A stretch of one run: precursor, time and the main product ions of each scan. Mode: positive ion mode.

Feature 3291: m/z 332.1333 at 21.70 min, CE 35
MZ:
107.967; 109.031; 135.984; 151.933; 153.031; 170.022; 170.997; 314.332; 315.167
Rel. Int.:
13; 13; 12; 33; 34; 37; 50; 122; 999

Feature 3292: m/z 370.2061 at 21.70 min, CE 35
MZ:
132.007; 208.117; 215.098; 219.196; 232.282; 239.060; 249.157; 253.956; 268.082; 280.700; 301.064; 324.258; 329.221; 334.965; 338.240; 351.157; 352.133; 352.762
Rel. Int.:
999; 17; 13; 39; 15; 13; 50; 12; 14; 33; 19; 54; 14; 49; 27; 19; 63; 100

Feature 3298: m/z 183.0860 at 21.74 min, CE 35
MZ:
68.965; 98.874; 104.936; 110.918; 122.989; 128.917; 136.046; 137.021; 142.019; 146.957; 164.998; 165.941
Rel. Int.:
32; 24; 12; 30; 16; 115; 21; 82; 148; 600; 999; 362

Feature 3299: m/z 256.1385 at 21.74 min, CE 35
MZ:
87.918; 113.954; 124.041; 130.049; 155.118; 160.979; 182.056; 184.094; 194.049; 196.137; 210.171; 212.116; 214.999; 219.995; 220.775; 228.101; 238.300; 239.094
Rel. Int.:
18; 43; 212; 109; 236; 20; 23; 17; 17; 31; 54; 120; 20; 40; 18; 54; 470; 999

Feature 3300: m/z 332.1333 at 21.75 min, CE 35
MZ:
108.090; 137.022; 151.972; 153.006; 169.989; 170.983; 314.328; 315.132
Rel. Int.:
18; 12; 39; 43; 46; 48; 155; 999

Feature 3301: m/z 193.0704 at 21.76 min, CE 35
MZ:
116.855; 128.957; 133.122; 135.005; 136.996; 138.920; 146.825; 148.023; 149.065; 151.089; 151.994; 156.901; 163.139; 164.088; 164.828; 174.081; 174.964; 176.100
Rel. Int.:
35; 75; 16; 15; 22; 16; 999; 22; 19; 26; 11; 425; 59; 17; 185; 23; 324; 55

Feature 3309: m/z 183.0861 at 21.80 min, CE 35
MZ:
68.969; 86.972; 99.033; 105.027; 111.009; 123.036; 128.994; 136.074; 137.021; 141.076; 141.974; 147.019; 164.929; 166.013
Rel. Int.:
34; 11; 34; 10; 36; 17; 110; 19; 76; 11; 156; 573; 999; 319

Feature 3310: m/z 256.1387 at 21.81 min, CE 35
MZ:
95.054; 99.032; 114.043; 123.984; 126.959; 129.992; 131.055; 154.977; 182.113; 184.916; 196.122; 202.111; 210.194; 210.884; 212.112; 215.095; 228.114; 239.146
Rel. Int.:
24; 45; 43; 160; 24; 89; 36; 134; 32; 25; 34; 27; 58; 26; 32; 27; 123; 999

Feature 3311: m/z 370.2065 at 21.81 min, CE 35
MZ:
132.031; 190.138; 239.137; 249.101; 254.056; 296.180; 325.186; 342.286; 352.236; 353.281
Rel. Int.:
999; 16; 42; 11; 15; 16; 13; 17; 68; 28

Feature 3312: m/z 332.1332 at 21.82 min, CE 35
MZ:
107.974; 108.920; 151.989; 153.050; 170.054; 171.132; 314.258; 315.153
Rel. Int.:
15; 11; 34; 40; 46; 45; 92; 999

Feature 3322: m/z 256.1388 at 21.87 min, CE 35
MZ:
96.992; 113.955; 124.048; 130.066; 130.987; 155.015; 178.110; 190.227; 196.079; 212.165; 214.153; 215.092; 220.112; 226.014; 227.026; 228.121; 238.946
Rel. Int.:
20; 25; 51; 80; 18; 85; 11; 11; 18; 17; 16; 14; 16; 11; 17; 55; 999

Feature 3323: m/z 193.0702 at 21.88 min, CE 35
MZ:
86.987; 100.881; 116.935; 120.958; 128.992; 133.004; 139.000; 146.849; 147.896; 149.055; 151.057; 156.904; 161.025; 162.985; 164.094; 164.984; 174.892; 175.977
Rel. Int.:
28; 14; 31; 15; 75; 25; 22; 999; 26; 20; 14; 417; 13; 49; 19; 99; 323; 40

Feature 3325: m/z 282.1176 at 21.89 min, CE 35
MZ:
132.049; 137.068; 150.037; 170.027; 183.209; 199.890; 204.029; 236.052; 237.041; 237.899; 241.006; 249.948; 254.109; 262.955; 264.201; 266.142; 267.962; 273.251
Rel. Int.:
113; 165; 178; 295; 130; 812; 153; 444; 300; 267; 276; 132; 508; 108; 999; 674; 140; 121

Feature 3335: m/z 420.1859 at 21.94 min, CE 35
MZ:
136.044; 146.988; 149.030; 164.968; 181.967
Rel. Int.:
85; 16; 12; 151; 999

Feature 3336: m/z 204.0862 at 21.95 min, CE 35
MZ:
59.979; 85.030; 95.948; 113.994; 126.005; 126.935; 137.951; 143.917; 144.950; 150.172; 156.013; 161.985; 162.977; 167.970; 176.124; 180.981; 186.063; 186.986
Rel. Int.:
626; 130; 133; 589; 481; 63; 173; 223; 587; 57; 246; 85; 466; 999; 60; 84; 965; 210

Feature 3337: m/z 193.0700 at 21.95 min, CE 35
MZ:
86.925; 95.057; 116.974; 119.018; 128.870; 132.987; 135.060; 137.033; 138.942; 146.819; 147.987; 151.052; 151.994; 156.872; 163.200; 164.995; 174.915; 176.076
Rel. Int.:
17; 20; 20; 15; 67; 25; 12; 22; 31; 999; 25; 20; 13; 374; 26; 113; 381; 60

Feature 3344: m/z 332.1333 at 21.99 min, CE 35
MZ:
108.052; 136.017; 151.960; 170.016; 314.092
Rel. Int.:
23; 19; 65; 78; 999

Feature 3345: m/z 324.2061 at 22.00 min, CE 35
MZ:
212.103; 268.120; 279.065
Rel. Int.:
35; 999; 13

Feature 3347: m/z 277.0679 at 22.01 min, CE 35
MZ:
147.115; 147.960; 158.972; 170.869; 193.047; 193.958; 203.136; 207.157; 213.214; 217.005; 231.009; 232.891; 235.196; 249.068; 259.099; 267.790; 269.205
Rel. Int.:
14; 23; 16; 28; 11; 15; 35; 11; 12; 25; 52; 13; 999; 36; 82; 14; 12

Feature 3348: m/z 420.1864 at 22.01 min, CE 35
MZ:
136.057; 146.936; 148.910; 164.927; 179.013; 181.998; 290.977; 308.040; 361.110; 376.253; 384.265; 402.004
Rel. Int.:
102; 17; 13; 144; 35; 999; 16; 19; 13; 20; 12; 46

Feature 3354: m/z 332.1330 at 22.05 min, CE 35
MZ:
107.959; 135.944; 152.082; 170.015; 314.166
Rel. Int.:
23; 17; 64; 73; 999

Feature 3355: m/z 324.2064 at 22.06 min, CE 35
MZ:
132.031; 212.163; 268.153; 278.921; 305.986
Rel. Int.:
10; 40; 999; 12; 11

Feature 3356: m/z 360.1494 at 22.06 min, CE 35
MZ:
126.960; 148.090; 162.953; 170.891; 185.086; 198.176; 212.946; 245.188; 248.012; 258.821; 288.974; 300.932; 314.106; 316.350; 324.057; 324.925; 342.226; 343.000
Rel. Int.:
88; 265; 125; 90; 149; 60; 390; 95; 77; 78; 267; 58; 59; 69; 285; 999; 695; 899

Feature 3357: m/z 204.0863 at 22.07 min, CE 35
MZ:
59.912; 83.992; 84.984; 95.987; 113.992; 125.918; 126.984; 137.962; 143.976; 145.027; 156.062; 162.056; 163.024; 168.043; 175.960; 180.946; 185.996; 186.942
Rel. Int.:
787; 128; 131; 250; 647; 564; 96; 279; 367; 798; 324; 175; 569; 935; 112; 160; 999; 278

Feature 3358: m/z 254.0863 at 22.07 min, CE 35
MZ:
150.023; 163.100; 176.153; 179.143; 182.165; 194.086; 195.173; 197.086; 206.008; 208.175; 210.133; 211.114; 218.238; 219.030; 226.191; 226.950; 236.002; 236.778
Rel. Int.:
41; 78; 36; 25; 34; 53; 35; 33; 198; 124; 222; 27; 287; 876; 47; 24; 829; 999

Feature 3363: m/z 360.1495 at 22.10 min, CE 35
MZ:
144.902; 162.798; 180.157; 198.045; 212.855; 257.758; 259.026; 269.209; 270.224; 288.935; 306.022; 306.906; 314.087; 315.856; 320.113; 325.087; 330.078; 342.700
Rel. Int.:
42; 91; 107; 56; 39; 52; 75; 43; 44; 259; 73; 148; 208; 84; 64; 542; 75; 999

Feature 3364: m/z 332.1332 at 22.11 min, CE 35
MZ:
107.927; 136.049; 151.993; 170.063; 314.163
Rel. Int.:
22; 18; 66; 76; 999

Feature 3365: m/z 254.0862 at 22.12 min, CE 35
MZ:
121.838; 140.062; 166.149; 180.150; 194.037; 197.192; 206.082; 208.103; 209.071; 210.121; 211.158; 212.129; 213.030; 217.965; 219.006; 226.160; 236.066; 236.837
Rel. Int.:
16; 23; 17; 31; 38; 25; 64; 44; 22; 210; 24; 17; 17; 113; 725; 57; 643; 999

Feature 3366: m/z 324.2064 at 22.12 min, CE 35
MZ:
132.072; 212.153; 268.107; 279.061; 305.978
Rel. Int.:
10; 24; 999; 11; 12

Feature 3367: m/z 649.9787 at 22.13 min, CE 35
MZ:
457.445; 516.116; 562.021; 590.262; 631.336
Rel. Int.:
198; 999; 375; 374; 220

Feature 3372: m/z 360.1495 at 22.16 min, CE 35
MZ:
127.138; 163.070; 185.217; 213.169; 270.061; 276.301; 285.317; 288.838; 297.197; 306.703; 314.233; 318.793; 323.912; 324.939; 332.262; 341.324; 342.189; 342.933
Rel. Int.:
68; 126; 71; 179; 122; 97; 131; 99; 113; 104; 134; 87; 267; 999; 65; 387; 584; 666

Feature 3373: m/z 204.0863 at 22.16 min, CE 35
MZ:
84.001; 84.910; 95.865; 113.964; 126.024; 126.999; 137.876; 143.959; 144.920; 150.055; 156.048; 158.104; 161.907; 162.990; 167.955; 180.935; 186.055; 187.001
Rel. Int.:
47; 95; 172; 518; 520; 93; 230; 240; 623; 92; 207; 95; 101; 481; 890; 80; 999; 286

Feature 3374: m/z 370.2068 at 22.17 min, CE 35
MZ:
110.086; 132.006; 134.165; 187.043; 208.128; 239.063; 241.256; 279.985; 285.170; 308.865; 310.315; 324.150; 328.122; 352.239; 360.943
Rel. Int.:
11; 999; 11; 16; 17; 13; 16; 14; 22; 25; 40; 34; 36; 49; 13

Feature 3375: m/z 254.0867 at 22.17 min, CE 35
MZ:
139.902; 163.139; 166.066; 176.023; 189.978; 192.199; 194.121; 206.059; 208.093; 209.029; 209.996; 212.037; 213.003; 218.271; 218.937; 226.232; 235.991; 236.787
Rel. Int.:
26; 13; 12; 45; 21; 13; 19; 39; 84; 27; 114; 18; 24; 174; 774; 29; 509; 999

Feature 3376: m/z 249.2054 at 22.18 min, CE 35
MZ:
101.007; 114.899; 116.848; 122.884; 132.958; 159.049; 172.956; 174.870; 188.847; 193.156; 203.060; 204.035; 205.070; 213.095; 219.055; 221.176; 231.058; 232.058
Rel. Int.:
46; 290; 105; 15; 13; 13; 999; 76; 36; 32; 34; 13; 19; 16; 17; 43; 304; 23

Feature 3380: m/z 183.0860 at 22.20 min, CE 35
MZ:
68.998; 98.929; 110.985; 122.999; 128.985; 135.982; 136.949; 141.888; 146.962; 164.942; 166.042
Rel. Int.:
40; 29; 34; 11; 114; 16; 25; 119; 573; 999; 98

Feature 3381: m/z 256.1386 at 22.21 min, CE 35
MZ:
114.045; 121.045; 124.038; 126.974; 130.080; 155.136; 191.052; 196.143; 210.074; 211.066; 212.081; 214.074; 214.975; 219.970; 221.029; 227.989; 238.111; 239.040
Rel. Int.:
21; 25; 118; 23; 116; 104; 34; 33; 27; 57; 35; 22; 23; 19; 22; 89; 342; 999

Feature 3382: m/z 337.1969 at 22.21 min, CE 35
MZ:
132.014; 145.039; 168.941; 175.030; 188.033; 206.071; 272.071; 276.808; 283.164; 291.063; 301.165; 308.139; 309.020; 309.814; 317.365; 319.050; 320.081; 322.140
Rel. Int.:
32; 38; 29; 74; 209; 999; 27; 37; 40; 200; 25; 24; 50; 24; 25; 254; 67; 39

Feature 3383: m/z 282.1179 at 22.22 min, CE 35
MZ:
109.010; 130.093; 150.110; 167.067; 169.836; 174.062; 199.849; 201.045; 222.079; 224.996; 235.917; 237.159; 247.058; 254.046; 264.197; 264.974; 266.095; 268.179
Rel. Int.:
120; 78; 339; 152; 118; 106; 999; 187; 222; 84; 644; 117; 175; 198; 827; 117; 675; 104

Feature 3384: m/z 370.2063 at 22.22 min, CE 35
MZ:
131.937; 148.012; 155.962; 172.882; 194.958; 208.134; 219.126; 265.168; 289.184; 292.075; 310.267; 324.075; 328.322; 328.951; 348.831; 351.727; 352.437; 353.379
Rel. Int.:
999; 15; 24; 17; 24; 26; 18; 17; 25; 35; 28; 140; 21; 35; 36; 67; 132; 53

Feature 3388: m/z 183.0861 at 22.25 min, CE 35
MZ:
68.889; 98.881; 111.040; 123.003; 128.975; 137.046; 141.888; 147.041; 164.939; 165.985
Rel. Int.:
36; 30; 28; 14; 115; 32; 147; 592; 999; 120

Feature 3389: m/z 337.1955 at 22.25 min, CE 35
MZ:
133.088; 175.189; 188.005; 203.217; 206.039; 227.118; 238.914; 241.009; 246.768; 267.120; 290.988; 292.172; 293.212; 301.218; 309.124; 318.291; 318.979; 328.702
Rel. Int.:
19; 198; 257; 21; 999; 20; 28; 48; 80; 24; 309; 33; 18; 23; 72; 36; 189; 29

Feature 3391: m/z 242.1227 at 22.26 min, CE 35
MZ:
109.965; 163.965; 183.138; 184.835; 186.155; 196.111; 196.892; 197.940; 199.156; 200.091; 200.994; 206.175; 207.048; 209.960; 214.000; 223.111; 224.099; 225.121
Rel. Int.:
49; 78; 251; 80; 33; 352; 67; 73; 53; 111; 187; 113; 112; 65; 70; 80; 999; 197

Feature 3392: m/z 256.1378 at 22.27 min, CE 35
MZ:
97.105; 113.987; 124.016; 130.093; 131.135; 140.047; 154.921; 156.979; 195.036; 196.136; 210.149; 211.135; 211.985; 215.027; 228.202; 238.296; 239.060; 241.305
Rel. Int.:
36; 50; 169; 188; 62; 34; 169; 38; 36; 55; 194; 65; 64; 86; 102; 880; 999; 63

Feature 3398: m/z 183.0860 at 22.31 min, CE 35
MZ:
68.955; 87.010; 98.929; 105.000; 111.011; 123.069; 129.019; 136.065; 137.088; 141.848; 147.010; 154.998; 164.933; 166.052
Rel. Int.:
46; 11; 25; 12; 35; 23; 92; 13; 33; 154; 576; 12; 999; 110

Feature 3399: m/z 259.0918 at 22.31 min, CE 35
MZ:
84.040; 129.950; 145.909; 199.059; 213.049; 231.132; 241.176
Rel. Int.:
12; 999; 21; 51; 44; 11; 63

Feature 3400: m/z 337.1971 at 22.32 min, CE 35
MZ:
132.103; 133.096; 170.014; 175.016; 188.050; 189.954; 206.065; 206.985; 239.031; 274.993; 277.046; 290.977; 293.279; 295.178; 301.065; 309.228; 318.985; 320.320
Rel. Int.:
18; 40; 19; 114; 263; 23; 999; 23; 53; 24; 61; 172; 27; 31; 55; 48; 238; 43

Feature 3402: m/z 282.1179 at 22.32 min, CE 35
MZ:
150.072; 153.168; 169.959; 178.228; 183.050; 199.939; 205.021; 217.937; 222.114; 227.080; 235.973; 237.079; 238.044; 245.278; 250.078; 254.069; 264.013; 266.116
Rel. Int.:
362; 193; 71; 57; 77; 533; 87; 138; 196; 91; 919; 88; 176; 219; 71; 436; 999; 820

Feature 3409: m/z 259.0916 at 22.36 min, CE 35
MZ:
84.055; 130.035; 199.107; 213.183; 241.175
Rel. Int.:
14; 999; 47; 20; 45

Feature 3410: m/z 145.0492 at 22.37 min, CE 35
MZ:
84.881; 98.904; 126.887
Rel. Int.:
17; 256; 999

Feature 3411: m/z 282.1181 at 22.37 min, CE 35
MZ:
130.015; 149.970; 173.799; 178.082; 191.839; 199.973; 210.182; 219.163; 236.037; 237.140; 240.149; 245.311; 246.118; 250.880; 253.878; 264.072; 265.211; 266.064
Rel. Int.:
204; 392; 108; 154; 246; 996; 191; 220; 814; 88; 117; 182; 221; 106; 374; 999; 306; 919

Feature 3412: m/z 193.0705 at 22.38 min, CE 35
MZ:
86.970; 120.998; 123.125; 128.987; 133.079; 136.876; 139.015; 146.942; 147.972; 148.955; 150.860; 156.927; 160.957; 162.912; 163.976; 164.950; 174.933; 176.062
Rel. Int.:
27; 18; 16; 94; 26; 19; 27; 999; 35; 21; 49; 385; 25; 55; 43; 120; 419; 88

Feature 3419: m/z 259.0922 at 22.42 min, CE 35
MZ:
83.948; 129.931; 145.985; 199.134; 213.088; 241.155
Rel. Int.:
17; 999; 11; 37; 28; 41

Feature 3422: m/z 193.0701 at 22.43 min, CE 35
MZ:
116.868; 120.958; 128.963; 133.047; 137.075; 138.982; 146.845; 147.954; 151.010; 156.819; 161.056; 163.112; 164.072; 164.846; 174.081; 174.960; 175.964; 177.001
Rel. Int.:
15; 12; 82; 15; 29; 24; 999; 16; 13; 331; 13; 58; 19; 114; 24; 285; 59; 14

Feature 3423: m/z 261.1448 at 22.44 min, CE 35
MZ:
129.902; 131.005; 132.045; 134.944; 148.037; 173.027; 202.122; 205.010; 215.049; 216.151; 217.166; 219.968; 229.084; 230.818; 232.888; 243.028; 244.015; 252.205
Rel. Int.:
459; 74; 335; 77; 128; 46; 51; 50; 195; 53; 105; 351; 72; 63; 123; 999; 87; 52

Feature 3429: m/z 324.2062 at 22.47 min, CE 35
MZ:
212.142; 268.166; 279.042
Rel. Int.:
30; 999; 11

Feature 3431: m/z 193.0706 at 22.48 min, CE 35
MZ:
86.905; 94.925; 119.072; 123.084; 129.021; 133.169; 134.932; 137.024; 138.985; 146.917; 148.039; 148.918; 151.057; 156.945; 163.048; 165.171; 174.957; 176.145
Rel. Int.:
27; 14; 16; 20; 107; 18; 16; 17; 29; 999; 40; 18; 32; 398; 62; 79; 381; 77

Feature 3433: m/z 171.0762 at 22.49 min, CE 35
MZ:
88.996; 95.110; 96.976; 98.923; 108.934; 110.929; 116.070; 124.959; 126.930; 127.877; 129.045; 135.113; 138.938; 142.984; 144.134; 152.952; 154.064; 161.885
Rel. Int.:
999; 25; 146; 84; 32; 202; 15; 85; 19; 30; 102; 21; 183; 152; 17; 786; 78; 17

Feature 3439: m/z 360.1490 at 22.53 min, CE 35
MZ:
144.992; 163.083; 181.019; 197.972; 212.134; 228.036; 244.932; 270.120; 271.151; 288.970; 300.269; 314.218; 316.030; 324.748; 332.009; 340.323; 342.302; 342.919
Rel. Int.:
39; 28; 29; 83; 39; 40; 46; 136; 32; 263; 32; 197; 45; 999; 53; 83; 129; 730

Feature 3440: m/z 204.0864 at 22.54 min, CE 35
MZ:
84.959; 95.973; 113.945; 126.056; 126.924; 132.019; 137.991; 143.928; 144.974; 156.024; 158.037; 162.139; 163.041; 168.013; 176.149; 180.907; 185.979; 187.056
Rel. Int.:
237; 210; 597; 559; 94; 67; 242; 359; 663; 212; 78; 186; 557; 999; 60; 122; 940; 345

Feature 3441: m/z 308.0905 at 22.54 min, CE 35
MZ:
116.022; 143.976; 161.982; 164.098; 178.927; 233.068; 245.000; 261.924; 272.117; 289.281; 290.122; 291.181
Rel. Int.:
14; 25; 223; 10; 999; 138; 12; 12; 21; 15; 85; 14

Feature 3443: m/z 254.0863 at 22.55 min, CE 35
MZ:
128.016; 140.178; 146.131; 150.093; 169.014; 176.133; 178.057; 194.232; 197.215; 206.099; 208.249; 209.078; 210.050; 213.014; 218.192; 219.026; 236.015; 236.775
Rel. Int.:
12; 16; 30; 17; 16; 63; 12; 23; 12; 101; 60; 36; 181; 27; 120; 816; 550; 999

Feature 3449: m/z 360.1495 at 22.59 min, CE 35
MZ:
144.985; 163.041; 198.164; 228.237; 258.769; 276.922; 295.278; 296.939; 302.196; 306.918; 314.193; 315.389; 316.109; 323.929; 324.926; 331.929; 341.398; 343.209
Rel. Int.:
64; 134; 62; 72; 80; 82; 103; 159; 97; 191; 67; 105; 64; 194; 999; 288; 869; 148

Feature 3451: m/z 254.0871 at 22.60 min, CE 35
MZ:
140.085; 146.055; 162.059; 175.895; 178.844; 192.963; 194.089; 206.063; 208.149; 208.948; 210.123; 211.215; 212.095; 213.019; 219.065; 225.859; 236.010; 236.874
Rel. Int.:
34; 19; 16; 26; 11; 18; 40; 80; 36; 15; 168; 16; 13; 21; 583; 22; 449; 999

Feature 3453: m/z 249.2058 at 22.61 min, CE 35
MZ:
100.909; 114.934; 116.960; 123.022; 127.090; 132.913; 144.020; 167.915; 172.956; 174.951; 188.994; 190.993; 193.105; 203.117; 204.837; 220.859; 231.041; 232.039
Rel. Int.:
73; 295; 112; 36; 19; 16; 16; 16; 999; 81; 40; 17; 65; 23; 17; 17; 302; 30

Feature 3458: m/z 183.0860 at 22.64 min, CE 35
MZ:
68.972; 98.928; 110.974; 128.933; 137.044; 141.910; 147.005; 164.938; 165.998
Rel. Int.:
43; 26; 32; 99; 15; 129; 584; 999; 54

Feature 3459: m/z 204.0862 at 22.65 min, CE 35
MZ:
59.940; 84.095; 84.990; 95.975; 113.892; 125.948; 127.068; 137.974; 144.031; 145.030; 156.002; 157.966; 162.050; 163.012; 168.051; 181.032; 185.991; 186.968
Rel. Int.:
712; 65; 151; 161; 556; 477; 86; 229; 225; 598; 237; 60; 116; 369; 999; 74; 685; 299

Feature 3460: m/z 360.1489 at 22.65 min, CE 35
MZ:
133.983; 181.816; 191.227; 204.997; 223.006; 259.205; 262.092; 269.135; 270.124; 288.998; 294.227; 299.964; 301.079; 312.312; 324.400; 325.039; 330.132; 341.408
Rel. Int.:
157; 155; 61; 74; 162; 75; 116; 144; 138; 175; 112; 164; 205; 78; 999; 802; 86; 342

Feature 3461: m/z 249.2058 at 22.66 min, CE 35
MZ:
100.992; 114.944; 116.867; 126.953; 135.028; 172.182; 172.902; 175.045; 188.998; 190.868; 193.187; 203.173; 205.045; 207.090; 219.117; 221.047; 230.953; 231.992
Rel. Int.:
65; 336; 137; 22; 12; 89; 999; 59; 27; 27; 34; 15; 47; 36; 14; 13; 368; 13

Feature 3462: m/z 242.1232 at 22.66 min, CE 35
MZ:
84.103; 108.908; 125.019; 127.976; 137.979; 154.010; 171.168; 182.209; 183.029; 196.150; 197.109; 200.054; 200.856; 211.915; 213.939; 224.086; 224.982; 233.261
Rel. Int.:
65; 76; 41; 63; 67; 47; 44; 206; 423; 267; 147; 160; 70; 43; 163; 999; 175; 185

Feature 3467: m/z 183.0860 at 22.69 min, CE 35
MZ:
99.032; 105.013; 110.961; 123.058; 128.981; 137.081; 141.905; 147.046; 164.921; 166.049
Rel. Int.:
34; 12; 30; 11; 104; 15; 136; 605; 999; 67

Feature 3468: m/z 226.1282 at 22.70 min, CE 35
MZ:
163.029; 180.046; 208.052; 208.839
Rel. Int.:
56; 38; 194; 999

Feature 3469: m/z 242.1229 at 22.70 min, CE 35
MZ:
134.087; 163.976; 165.159; 168.108; 172.141; 182.070; 183.030; 184.799; 196.040; 197.203; 200.249; 201.067; 207.028; 214.083; 217.981; 224.047; 225.020; 233.170
Rel. Int.:
50; 138; 56; 55; 75; 95; 422; 61; 372; 112; 128; 193; 72; 246; 82; 999; 340; 197

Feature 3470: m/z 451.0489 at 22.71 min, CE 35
MZ:
245.008; 259.098; 269.881; 275.028; 288.799; 303.967; 307.108; 314.729; 320.279; 321.992; 352.738; 359.173; 360.932; 365.088; 391.059; 407.386; 419.199; 433.202
Rel. Int.:
419; 129; 118; 128; 451; 107; 103; 108; 175; 143; 118; 100; 343; 245; 999; 389; 166; 664

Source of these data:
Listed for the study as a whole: Petroselinum crispum, blank sample
Instrument: LTQ-FT (Thermo Fisher Scientific)
This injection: organism: Petroselinum crispum; cultivar: Paramount; treatment: greenhouse grown
Data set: LC-MS analysis of parsley
